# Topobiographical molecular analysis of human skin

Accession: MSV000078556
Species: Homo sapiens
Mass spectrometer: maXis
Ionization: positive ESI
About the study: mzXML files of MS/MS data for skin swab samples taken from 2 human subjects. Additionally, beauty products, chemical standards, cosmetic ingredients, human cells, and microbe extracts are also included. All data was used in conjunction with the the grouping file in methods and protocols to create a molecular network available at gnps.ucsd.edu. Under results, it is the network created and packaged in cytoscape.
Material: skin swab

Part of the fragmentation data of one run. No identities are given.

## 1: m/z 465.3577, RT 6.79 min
133.0842 61
134.0841 7
177.1109 50
178.1176 10
183.2073 6
195.1226 16
221.1343 13
227.2328 5
239.1478 22
240.1528 7
265.1607 13
266.1656 5
271.2618 6
283.1724 100
284.1764 15
285.1857 6
417.3344 5
421.3458 10

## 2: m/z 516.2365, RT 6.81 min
105.0317 22
177.0891 100
178.0922 10
377.1940 18
378.1932 5

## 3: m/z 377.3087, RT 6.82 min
107.0684 5
127.1448 6
133.0837 36
134.0872 11
141.1595 7
151.0933 15
177.1091 26
183.2062 10
184.2134 6
185.1050 6
195.1203 100
196.1250 10
313.1993 4

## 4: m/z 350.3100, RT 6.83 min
133.0838 10
151.0947 100
152.0996 9
183.2138 5
333.2978 35
334.2977 6

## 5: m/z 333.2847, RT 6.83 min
105.0308 17
106.0316 6
133.0846 24
149.0571 100
150.0629 16
151.0940 62
152.0927 10
185.0563 5
197.2287 6
237.0814 6
297.7068 5
311.1725 6

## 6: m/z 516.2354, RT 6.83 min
105.0319 30
133.0838 8
133.1060 6
177.0884 100
177.1121 6
178.0905 21
189.1846 6
221.1372 8
294.2044 7
307.1732 6
321.1783 7
362.2211 6
377.1921 34
378.1907 7
406.2455 10
433.2916 6
437.3360 8
454.3398 7

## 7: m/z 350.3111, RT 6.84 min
107.0697 10
127.1446 6
133.0828 14
151.0618 4
151.0938 100
152.0961 10
183.2065 8
333.2968 36
334.3035 6

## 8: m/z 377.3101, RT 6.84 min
113.1315 13
117.0860 7
127.1463 6
133.0841 32
147.0989 6
151.0955 26
177.1100 16
183.2068 8
195.1203 100
195.1680 5
196.1224 14
197.1228 6
217.1494 7
236.1333 5
241.1518 7
263.2124 6
314.2311 6
316.6959 7

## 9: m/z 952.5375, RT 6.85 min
105.0683 100
106.0711 51
133.0837 29
149.0965 43
177.1093 46
225.1249 66
230.1091 41
243.1271 30
251.1402 61
261.2131 28
273.1652 31
329.1848 33
413.7678 30
419.2221 32
507.2713 40
935.5492 75
936.5518 51
949.6675 41

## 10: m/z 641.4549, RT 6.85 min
131.0659 19
133.0837 59
177.1105 54
178.1143 20
183.2074 21
221.1372 28
265.1605 22
271.2640 23
309.1890 21
315.2804 24
337.1024 31
355.2052 16
365.1241 26
459.2759 100
460.2815 29
466.3879 16
621.4265 17
639.4117 17

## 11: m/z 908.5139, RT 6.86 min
105.0673 100
106.0708 34
133.0848 27
165.0682 20
196.0773 25
199.0936 35
237.1395 22
251.1412 88
252.1445 23
255.2316 29
271.1502 20
321.1375 23
383.1747 21
787.4606 27
891.5226 34
892.5251 52
906.5713 28
906.6691 58

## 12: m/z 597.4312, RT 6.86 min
133.0843 72
134.0871 13
177.1093 51
183.2086 12
221.1362 24
265.1640 13
266.1602 14
271.2600 18
272.2638 11
315.2852 24
316.2833 12
327.1927 14
371.2263 17
372.2304 11
415.2502 100
416.2521 13
509.4095 13
553.4243 12

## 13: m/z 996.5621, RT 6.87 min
105.0667 100
106.0722 39
131.0815 39
180.1133 42
251.1419 53
252.1442 63
262.1039 44
329.1879 58
347.1577 41
375.1957 44
391.2573 41
433.1880 42
463.2651 63
551.2971 88
558.4984 41
820.0413 69
822.4798 41
979.5693 46

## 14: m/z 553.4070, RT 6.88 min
131.0706 8
133.0834 67
134.0860 10
161.1140 9
177.1091 61
183.2062 13
221.1357 35
222.1403 14
239.1506 11
265.1588 15
271.2556 9
283.1722 23
284.1747 12
327.2031 22
371.2248 100
372.2282 27
510.4107 9
551.3188 9

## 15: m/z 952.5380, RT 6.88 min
103.0513 28
105.0686 78
121.0648 39
129.0748 30
143.1043 30
147.0739 32
225.1291 72
227.1289 31
243.1256 37
251.1407 100
329.1948 43
347.2503 31
584.9662 30
598.3083 29
708.6496 32
935.5532 51
936.5585 66
950.6926 30

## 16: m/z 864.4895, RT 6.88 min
105.0668 100
133.0866 46
135.1160 26
175.0952 25
194.1084 27
219.1168 37
225.1260 37
251.1403 84
252.1410 36
254.1728 25
305.2702 29
374.6800 26
521.2159 30
551.3378 26
796.5544 29
847.5010 70
848.4906 41
862.6368 77

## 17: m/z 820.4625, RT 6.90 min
103.0527 33
105.0683 92
131.0702 20
171.0646 20
251.1395 38
255.1509 21
283.1723 25
322.1895 21
329.7201 21
333.2094 21
365.1310 53
699.4100 20
758.9499 23
765.6138 20
803.4688 63
804.4790 21
817.3928 47
818.6197 100

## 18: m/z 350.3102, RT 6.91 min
113.1310 6
133.0830 11
151.0954 100
152.0968 10
333.2999 9

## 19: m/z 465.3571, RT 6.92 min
111.1168 5
121.0626 5
127.1446 5
133.0837 44
134.0879 6
177.1102 36
183.2057 7
195.1200 8
196.1264 7
199.1292 5
211.1561 5
221.1422 7
239.1449 11
283.1727 100
284.1741 9
285.1913 6
307.2604 5
421.3351 7

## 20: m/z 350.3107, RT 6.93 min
133.0849 13
151.0940 100
152.0972 10
183.2079 5
333.2979 21
334.3004 5

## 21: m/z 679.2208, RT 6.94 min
199.1207 5
337.1025 66
338.1045 20
355.2869 4
365.0182 4
365.1333 100
366.1378 27
367.1361 4

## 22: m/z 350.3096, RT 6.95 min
133.0843 12
151.0947 100
152.0980 6
333.2975 14

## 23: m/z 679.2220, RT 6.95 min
337.1028 46
338.1058 12
365.1318 100
366.1362 20
677.4770 5

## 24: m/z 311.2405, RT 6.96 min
105.0331 73
109.0580 63
111.0770 63
137.0549 67
149.1290 100
155.1267 63
156.9895 77
167.1452 93
173.1329 70
196.1692 70
229.2131 83
256.0018 77
275.1834 70
279.1021 67
309.1242 73

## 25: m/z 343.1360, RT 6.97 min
105.0318 39
106.0343 6
163.0730 100
164.0760 14

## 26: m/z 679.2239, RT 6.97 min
337.1028 71
338.1086 12
339.0996 4
365.1351 100
366.1379 33

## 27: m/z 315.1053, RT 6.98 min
95.0822 6
103.9515 7
105.0310 17
106.0375 5
139.1085 5
148.9858 5
149.0577 100
150.0620 20
177.0889 21
178.0925 6
207.0508 7
250.0753 6
260.1700 5
296.1960 8
297.1515 5
313.1599 11
313.3333 5

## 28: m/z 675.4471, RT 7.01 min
133.0791 8
163.0731 6
289.1609 5
337.1038 57
343.1563 4
360.1793 4
365.1339 100
366.1359 7

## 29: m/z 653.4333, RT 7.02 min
337.1021 100
338.1073 25
339.1077 9
365.1321 11
651.4607 7

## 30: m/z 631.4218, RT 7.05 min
133.0849 8
189.0180 5
243.0976 5
261.1063 27
262.1075 8
337.1029 15
409.1250 35
410.1276 12
443.3478 4
450.3915 4
468.3990 4
507.1989 7
508.1950 4
509.1968 4
623.4336 5
628.4992 4
629.2352 100
629.4843 4

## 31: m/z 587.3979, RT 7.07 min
102.0688 19
111.0687 15
133.0835 43
166.0956 16
175.0768 16
177.1098 32
197.2289 14
277.0879 14
328.2741 15
377.2101 17
421.7407 15
435.2142 16
578.9082 100
579.2104 15
579.4065 76
579.9079 15
581.3867 28
584.4815 18

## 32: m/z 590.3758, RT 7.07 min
89.0559 7
115.0769 6
133.0841 7
177.1127 17
249.1142 8
252.1673 6
317.7123 6
337.1029 20
377.2125 9
440.2431 6
578.9110 17
579.4177 22
579.9099 11
581.3825 14
582.3857 10
587.4209 100
587.9226 50
588.4231 50

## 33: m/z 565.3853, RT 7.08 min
124.0752 25
132.0736 13
133.0845 68
177.1053 16
199.1208 14
333.1887 21
365.1336 18
377.2077 17
555.6127 14
556.8987 100
556.9773 15
557.4003 67
557.8956 36
558.3943 32
559.3756 29
559.8783 29
560.3749 16
563.4076 15

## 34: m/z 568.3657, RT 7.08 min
133.0828 23
144.0716 7
177.1085 11
221.1315 7
265.1645 7
283.1756 6
479.2541 7
548.3891 6
556.8985 18
557.3992 10
557.9001 17
559.3674 16
559.8798 14
560.3718 12
565.4097 70
565.7888 7
565.9109 100
566.4127 36

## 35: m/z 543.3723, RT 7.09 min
102.0688 11
111.0707 10
133.0856 41
151.1069 10
177.1098 23
285.2753 12
317.6909 9
329.3030 19
337.0977 11
419.2170 11
507.5034 12
526.3781 14
534.8818 100
535.3840 61
535.8826 35
537.3651 15
537.8596 13
541.4435 12

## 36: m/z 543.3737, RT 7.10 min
133.0841 18
177.1115 10
333.1819 13
337.1012 8
436.7680 10
437.2713 8
507.4865 7
510.5097 7
534.8796 100
535.3837 52
535.8856 17
536.3889 11
536.9131 7
537.3593 42
537.8565 15
540.3998 7
540.4430 6
541.4946 7

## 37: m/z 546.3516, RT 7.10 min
133.0840 13
177.1112 9
221.1369 5
337.0994 7
377.2110 6
436.7719 6
515.3380 5
534.8808 24
535.3824 31
535.8862 10
536.3837 5
537.3633 19
537.8573 12
538.3937 5
539.3593 5
543.3940 54
543.8962 100
544.3998 37

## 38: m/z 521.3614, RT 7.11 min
133.0852 21
177.0878 13
177.1074 8
221.1344 9
276.1517 8
360.7273 7
361.7437 8
414.7590 8
417.2397 11
493.3424 8
512.8679 100
513.3729 36
513.8727 16
514.3773 14
515.3495 35
515.8534 37
516.3474 11
519.3201 8

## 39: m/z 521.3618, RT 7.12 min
102.0654 6
133.0839 31
177.0878 7
177.1108 13
210.1155 8
265.1618 8
274.1771 9
276.1589 7
285.2813 8
327.7542 7
414.7580 14
512.8685 100
513.3700 87
513.8721 34
514.3661 9
515.3465 46
515.8470 15
516.3491 9

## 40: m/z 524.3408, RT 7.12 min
117.0896 9
133.0842 21
177.1099 16
265.1598 11
377.2134 11
414.7565 13
512.8656 69
513.3707 59
513.8694 20
514.3764 22
515.3474 41
515.8495 28
516.3513 21
521.2138 13
521.3840 100
521.8856 80
522.2175 19
522.3853 53

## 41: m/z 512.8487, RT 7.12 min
89.0593 23
133.0849 38
177.0887 100
177.1131 48
196.1442 21
221.1315 32
243.1495 36
276.1538 20
285.2690 25
377.2204 26
406.2354 27
414.7556 63
458.9637 21
501.3271 21
504.3547 63
504.8545 24
510.4359 21
510.8408 23

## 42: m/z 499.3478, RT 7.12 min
133.0842 8
177.0891 15
243.1484 7
285.2768 6
295.6898 6
298.1736 7
392.7438 10
393.2446 6
395.2264 7
396.2243 6
490.8553 100
491.3568 60
491.8583 22
492.3637 9
493.3358 42
493.8350 32
494.3334 8
496.4196 7

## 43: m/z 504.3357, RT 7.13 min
133.0812 7
177.1116 8
188.0960 7
221.1359 11
265.1657 8
297.2370 6
333.1858 11
377.2104 7
395.2220 6
395.7200 6
493.3354 26
493.8335 18
494.3384 12
494.8358 8
501.3155 9
501.3718 8
501.8464 100
502.3477 61

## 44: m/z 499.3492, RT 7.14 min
133.0842 22
177.0884 9
177.1086 8
221.1358 6
252.1664 6
285.2748 8
295.6852 5
333.1865 6
392.7426 17
393.2441 7
395.7256 5
490.8556 100
491.3571 83
491.8596 20
492.3574 8
493.3357 70
493.8344 42
494.3374 10

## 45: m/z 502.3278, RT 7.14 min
133.0829 31
221.1354 13
285.2731 12
349.7682 7
384.2321 9
384.7383 11
392.7447 14
395.2247 10
490.8538 87
491.3571 100
491.8556 28
492.3589 17
493.3338 64
493.8359 36
494.3386 8
499.3686 87
499.8705 66
500.3705 30

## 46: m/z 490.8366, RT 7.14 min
97.0992 47
177.1090 80
251.0508 55
265.1642 85
269.2429 60
285.2802 80
295.6873 49
327.7627 51
340.7201 51
377.2105 55
392.7450 100
393.2409 67
393.7508 49
453.3510 56
479.3025 65
482.2740 58
482.3398 78
482.8437 76

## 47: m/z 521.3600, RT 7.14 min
111.0456 29
162.1149 26
177.0900 39
193.0408 25
243.1442 28
309.2921 25
349.7185 27
377.2127 29
417.2350 25
465.2548 32
491.4820 25
498.2843 25
507.5082 29
512.8651 81
513.3745 100
513.6815 26
518.3093 26
518.9943 43

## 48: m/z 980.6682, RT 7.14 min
107.0759 69
115.0747 69
117.0746 72
177.1082 72
179.1088 75
209.1559 72
221.1344 94
246.9130 78
325.1189 72
339.2025 69
546.3400 81
572.6165 100
585.1635 78
807.4680 81
944.3817 72
963.6687 91
977.6106 88
978.4647 91

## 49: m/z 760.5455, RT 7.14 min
113.0596 22
133.0602 21
133.0838 44
146.0927 34
168.1028 24
177.1082 24
199.1292 34
221.1357 42
265.1578 36
293.2300 22
332.0056 30
365.1286 48
380.2383 31
419.2740 21
420.2761 21
463.8193 24
481.2703 21
547.3304 100

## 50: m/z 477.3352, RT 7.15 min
102.0662 6
133.0831 15
177.1090 8
221.1350 8
362.2176 12
370.7368 11
371.2325 6
371.7910 5
372.2288 5
373.2094 10
460.3325 5
468.8429 100
469.3432 64
469.8485 14
470.3509 10
471.3195 49
471.8194 14
472.3257 7

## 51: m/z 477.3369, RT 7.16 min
102.0656 6
133.0840 10
199.1237 4
221.1362 7
298.1702 4
362.2186 5
370.7295 9
371.2324 6
373.2065 4
373.7095 4
468.8423 100
469.3448 56
469.8446 15
470.3342 10
471.3203 35
471.8230 16
472.3235 6

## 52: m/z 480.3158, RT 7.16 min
133.0842 10
166.0880 8
210.1108 9
306.2403 9
333.1870 10
362.2191 9
373.2117 10
460.3314 12
468.8419 64
469.3437 100
469.8441 25
470.3516 14
471.3201 78
471.8207 67
472.3249 11
477.3578 58
477.8576 62
478.3586 22

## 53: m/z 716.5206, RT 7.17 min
107.0842 13
146.0904 14
151.1168 13
155.0847 12
173.1513 21
177.1097 20
221.1300 22
257.8184 16
273.1818 12
337.0916 17
365.1389 16
387.2527 12
398.2136 13
503.3015 100
504.3062 36
580.8290 12
697.4529 14
699.5248 14

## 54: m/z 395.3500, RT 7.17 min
105.0701 31
111.1153 26
123.1151 29
133.0997 56
145.0996 59
146.1014 26
147.1156 100
157.1001 30
159.1138 66
161.1304 26
173.1293 38
177.0927 28
195.1221 39
199.1478 26
213.1619 30
227.1780 33
241.1902 33
255.2071 38

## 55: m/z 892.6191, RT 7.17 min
106.0375 17
125.0934 15
131.0680 15
133.0827 38
135.1115 15
221.1346 28
242.1719 17
267.1690 17
274.1818 17
329.3061 17
470.4283 15
485.2976 15
598.9460 17
656.5038 19
875.6307 100
876.6391 32
889.5843 23
890.5388 23

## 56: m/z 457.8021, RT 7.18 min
133.0843 19
177.1111 13
210.1135 10
254.1349 10
298.1563 10
340.2066 11
340.7079 10
351.1986 30
351.6991 10
438.8190 10
446.8296 66
447.3309 40
447.8314 30
449.3077 100
449.8083 44
450.3101 16
455.3445 30
455.8442 26

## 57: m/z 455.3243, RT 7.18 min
210.1117 9
285.2772 10
325.2898 7
333.1867 8
340.2090 15
348.7184 9
351.1923 22
435.3761 9
437.2357 7
438.3085 7
439.3438 7
446.8304 100
447.3305 74
447.8313 9
448.3334 9
449.3069 70
449.8086 61
450.3082 31

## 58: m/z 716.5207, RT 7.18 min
105.0306 34
124.0796 23
133.0892 40
146.0928 26
220.8095 23
231.1860 25
267.1592 25
288.0984 26
309.1909 23
347.1728 23
373.2385 29
375.2428 23
419.2551 24
444.3660 25
503.3042 100
504.3120 42
553.3098 25
699.5208 24

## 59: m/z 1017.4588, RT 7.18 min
101.0610 39
153.1275 41
177.0904 100
181.1154 44
183.1008 54
255.1565 54
273.1681 51
303.2417 41
311.1482 41
361.2110 41
577.2935 46
599.2889 44
641.3199 42
661.1220 41
683.3019 41
696.3616 51
746.3516 41
1013.5640 68

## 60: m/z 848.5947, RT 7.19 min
97.0995 8
111.9063 8
133.0846 42
137.0946 8
144.0884 8
159.0981 10
177.1086 16
221.1384 19
265.1600 18
285.2786 12
329.2986 15
353.2168 12
397.2417 15
549.4350 9
676.9142 9
696.0207 8
831.6042 100
832.6052 58

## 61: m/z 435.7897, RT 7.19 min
133.0872 12
177.1078 12
221.1398 10
254.1486 11
318.1920 12
318.6948 15
326.6992 12
329.1876 23
329.6925 9
377.2117 10
424.8156 48
425.3159 19
425.8154 11
427.2953 100
427.7951 57
428.2970 25
433.3296 16
433.8399 12

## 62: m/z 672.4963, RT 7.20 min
105.0325 19
163.0747 19
175.0769 15
178.9999 13
206.1307 14
221.1355 14
265.1612 14
283.1725 14
305.6735 13
332.1435 19
338.0905 14
343.1530 39
415.2456 14
459.2784 100
460.2812 27
481.3491 14
655.4932 25
656.4933 19

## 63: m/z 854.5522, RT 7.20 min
105.0286 29
118.0908 29
133.0901 39
165.0468 31
170.0884 30
173.0938 29
179.1196 29
222.1350 31
366.1361 34
521.1347 36
559.0723 30
657.3854 29
715.4515 30
833.5851 34
840.3435 31
850.6349 95
851.6343 100
852.6373 31

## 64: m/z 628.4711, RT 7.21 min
124.0787 10
133.0819 14
146.1133 8
163.0722 19
177.1106 32
207.1338 8
222.1431 9
230.1533 8
284.1455 8
340.1810 10
351.2410 10
353.3456 9
411.3599 12
412.3734 11
415.2523 100
416.2524 23
611.4618 14
625.4666 12

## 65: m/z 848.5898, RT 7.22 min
124.0803 51
145.0589 47
163.0732 58
177.1083 76
213.9940 53
292.9782 42
351.2149 47
353.2148 44
365.1361 58
371.1634 42
415.2658 44
425.2963 55
540.2695 44
548.8665 49
651.4042 60
831.5966 100
832.6033 62
845.6980 42

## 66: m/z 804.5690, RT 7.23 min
133.0823 49
137.0969 34
175.1373 39
177.1059 45
186.1208 32
239.1493 32
285.2755 51
291.1875 32
294.8221 34
325.1907 32
329.3072 53
397.2382 34
439.9178 41
442.2645 34
787.5783 100
788.5802 49
789.5845 35
802.6338 36

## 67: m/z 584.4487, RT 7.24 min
101.0970 9
128.0604 8
133.0843 23
177.1099 23
221.1475 9
234.1427 10
265.1600 11
283.1724 8
301.2542 8
304.2572 59
305.2639 12
328.1949 8
365.1133 10
371.2251 100
372.2270 44
418.7573 8
565.3514 9
581.3643 12

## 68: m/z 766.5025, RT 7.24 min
117.0929 25
124.0781 26
133.0839 43
177.1113 24
188.1034 24
235.8189 34
289.2739 27
307.2605 26
309.1826 26
365.1285 44
439.3196 24
502.7190 27
531.3231 25
623.1689 28
745.5600 34
762.5869 100
763.4512 30
763.5898 40

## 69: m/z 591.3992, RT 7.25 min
411.3600 100
412.3624 28
413.3659 9
429.3698 19
589.4271 8

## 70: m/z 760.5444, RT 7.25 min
133.0847 26
146.0904 14
177.1101 25
197.0140 14
206.1336 14
221.1352 14
265.1625 13
294.1808 13
329.2949 12
353.2318 15
365.1353 21
464.7535 14
477.2923 14
547.3398 21
731.6447 13
743.5508 100
744.5560 29
745.5549 20

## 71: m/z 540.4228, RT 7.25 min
107.0822 5
109.0373 5
109.0995 6
133.0845 13
161.1116 6
209.1186 5
221.1346 7
224.0176 5
283.1717 7
288.2604 6
309.1858 5
327.1995 100
328.2016 32
376.7343 6
507.4968 5
523.4252 7
524.4188 6
537.3656 6

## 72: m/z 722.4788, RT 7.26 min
124.0781 41
133.0859 41
134.0828 46
138.9843 39
168.1040 43
185.1403 39
236.1519 46
337.1012 57
365.1356 74
379.6611 44
381.1101 41
433.3374 46
434.4597 52
443.2770 44
701.5257 100
718.5610 95
719.5532 51
720.5726 84

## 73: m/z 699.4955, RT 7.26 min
113.1337 26
117.0886 26
127.1553 21
133.0842 70
163.0733 23
177.1096 100
221.1326 55
227.1230 28
243.1506 30
265.1650 24
283.1792 21
285.2737 48
309.1897 25
329.3038 42
343.1458 22
398.2375 23
503.3102 20
697.4377 24

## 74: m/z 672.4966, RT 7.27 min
117.0888 7
124.0781 4
133.0843 26
177.1090 23
178.1125 6
221.1360 15
265.1619 11
266.1615 6
285.2771 19
309.1871 11
329.3017 26
373.3299 6
397.2428 5
459.2776 12
460.2803 6
655.4969 100
656.4997 51
657.5064 10
